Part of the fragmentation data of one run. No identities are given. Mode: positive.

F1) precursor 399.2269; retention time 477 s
81.070 [13]
93.069 [10]
95.084 [20]
97.067 [16]
107.085 [18]
111.078 [6]
121.103 [5]
123.081 [67]
124.083 [14]
133.099 [8]
141.092 [100]
142.092 [13]
147.119 [9]
149.096 [10]
151.075 [8]
159.117 [6]
163.118 [7]
167.107 [15]
169.115 [5]
181.128 [6]
239.177 [7]
267.165 [7]
285.178 [13]
287.182 [6]
295.168 [7]
303.198 [8]
313.177 [11]
331.198 [5]

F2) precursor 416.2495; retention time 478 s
81.068 [15]
93.072 [9]
95.084 [17]
97.066 [7]
109.063 [7]
119.090 [9]
121.068 [6]
123.079 [81]
123.115 [9]
133.100 [7]
141.091 [100]
142.100 [8]
147.110 [9]
163.113 [12]
169.124 [6]
179.100 [10]
267.189 [10]
285.180 [28]
286.168 [6]
303.194 [13]
306.183 [6]
313.179 [23]
315.153 [8]
331.190 [28]
332.215 [10]
345.210 [7]
349.196 [10]
363.209 [8]

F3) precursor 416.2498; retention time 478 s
81.070 [13]
91.054 [6]
95.086 [14]
97.061 [6]
107.084 [11]
119.088 [6]
123.082 [79]
124.081 [8]
131.087 [7]
141.091 [100]
142.093 [12]
151.070 [13]
167.110 [7]
189.125 [7]
209.123 [7]
249.097 [6]
259.161 [7]
267.170 [10]
273.196 [7]
285.182 [26]
286.181 [7]
295.165 [6]
303.200 [11]
313.172 [24]
331.194 [15]
332.212 [7]
345.203 [12]
349.197 [7]

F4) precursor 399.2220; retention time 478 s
81.069 [7]
93.067 [5]
95.085 [25]
97.064 [20]
107.083 [9]
123.081 [68]
124.083 [5]
137.094 [6]
141.092 [100]
142.094 [13]
147.111 [8]
149.093 [5]
151.075 [8]
151.109 [8]
159.077 [5]
159.116 [5]
169.119 [7]
195.103 [5]
197.125 [4]
215.137 [6]
229.117 [8]
267.173 [6]
275.200 [5]
285.182 [19]
287.194 [5]
303.197 [11]
313.184 [13]
331.184 [13]

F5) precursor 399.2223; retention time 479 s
81.070 [9]
95.085 [19]
97.063 [7]
107.086 [7]
109.114 [4]
123.080 [63]
124.084 [6]
133.062 [5]
141.090 [100]
142.092 [14]
147.119 [5]
151.072 [12]
151.107 [5]
161.094 [5]
163.103 [5]
169.123 [4]
187.112 [7]
205.112 [4]
243.133 [4]
245.156 [5]
267.184 [5]
273.159 [4]
285.179 [13]
303.200 [8]
313.187 [7]
329.165 [5]
331.191 [9]
349.185 [4]

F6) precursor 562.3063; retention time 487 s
135.119 [4]
145.098 [4]
157.102 [3]
241.193 [5]
251.182 [8]
263.200 [5]
269.188 [22]
287.205 [10]
289.181 [5]
297.184 [16]
298.186 [9]
301.212 [22]
302.223 [4]
315.190 [24]
316.216 [9]
319.227 [6]
321.247 [5]
329.209 [39]
330.211 [7]
333.208 [9]
334.213 [3]
347.218 [100]
348.226 [27]
365.237 [31]
366.233 [10]
366.278 [7]
383.241 [10]
384.252 [4]

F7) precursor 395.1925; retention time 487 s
93.069 [18]
107.084 [18]
137.059 [17]
157.101 [11]
159.082 [15]
161.096 [10]
169.094 [16]
175.113 [16]
185.095 [29]
189.085 [16]
203.106 [30]
237.165 [12]
253.155 [13]
265.156 [11]
271.166 [18]
281.158 [35]
299.164 [90]
300.171 [15]
309.150 [14]
313.181 [11]
317.184 [12]
327.156 [100]
328.158 [27]
331.184 [23]
333.171 [22]
334.167 [13]
345.166 [36]
359.181 [24]

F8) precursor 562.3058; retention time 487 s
121.103 [5]
133.097 [5]
135.115 [7]
147.107 [5]
163.171 [4]
213.133 [5]
241.191 [4]
251.172 [3]
269.194 [11]
270.192 [4]
273.142 [4]
287.201 [15]
297.184 [23]
298.189 [4]
301.216 [15]
311.205 [4]
315.193 [23]
316.201 [7]
319.225 [6]
329.214 [31]
330.217 [9]
333.201 [9]
347.222 [100]
348.223 [31]
365.227 [39]
366.231 [9]
366.276 [5]
383.241 [11]

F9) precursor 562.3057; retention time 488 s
211.090 [3]
241.197 [4]
251.183 [6]
269.189 [10]
279.201 [3]
287.197 [16]
288.205 [4]
289.219 [4]
297.183 [16]
298.188 [5]
298.279 [3]
301.216 [10]
302.212 [3]
311.199 [3]
315.191 [23]
316.197 [5]
319.229 [4]
320.242 [4]
329.207 [28]
330.212 [8]
333.203 [5]
347.222 [100]
348.223 [26]
349.227 [3]
365.233 [35]
366.239 [7]
383.246 [8]
384.245 [3]

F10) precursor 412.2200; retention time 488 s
93.069 [5]
167.112 [5]
175.111 [10]
185.101 [11]
203.103 [9]
271.171 [8]
281.158 [15]
282.155 [5]
299.161 [43]
300.161 [8]
309.151 [9]
313.202 [6]
317.179 [10]
327.157 [100]
328.164 [21]
329.158 [6]
331.189 [30]
332.193 [5]
333.171 [10]
341.177 [10]
345.171 [35]
346.172 [10]
346.249 [5]
359.185 [57]
360.180 [14]
377.195 [22]
378.189 [6]
378.237 [5]

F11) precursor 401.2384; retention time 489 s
81.069 [16]
93.070 [19]
95.085 [17]
107.084 [50]
109.098 [20]
121.100 [27]
123.080 [27]
123.115 [17]
133.098 [18]
135.117 [16]
137.135 [17]
147.116 [24]
151.073 [41]
163.112 [83]
164.111 [17]
179.064 [30]
181.122 [100]
182.125 [17]
191.144 [18]
199.133 [81]
251.175 [20]
269.191 [30]
287.200 [66]
288.204 [16]
297.181 [25]
315.197 [52]
316.196 [16]
333.204 [50]

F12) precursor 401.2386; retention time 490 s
81.068 [21]
93.071 [13]
95.085 [13]
107.085 [45]
121.099 [17]
123.080 [28]
123.114 [13]
135.115 [14]
145.104 [12]
151.074 [20]
159.117 [13]
163.111 [40]
179.070 [23]
181.122 [55]
189.129 [12]
193.118 [14]
197.080 [14]
199.135 [36]
209.115 [13]
241.198 [15]
251.176 [15]
269.188 [39]
287.199 [100]
288.197 [19]
297.181 [34]
305.210 [14]
315.193 [64]
333.205 [56]

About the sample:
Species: Eremophila grandiflora
MS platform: micrOTOF-Q II
Preparation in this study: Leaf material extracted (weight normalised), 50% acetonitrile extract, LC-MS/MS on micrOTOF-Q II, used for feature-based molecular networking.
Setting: eremean
Material: leaf extract
Phylogenetic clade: h11
Study: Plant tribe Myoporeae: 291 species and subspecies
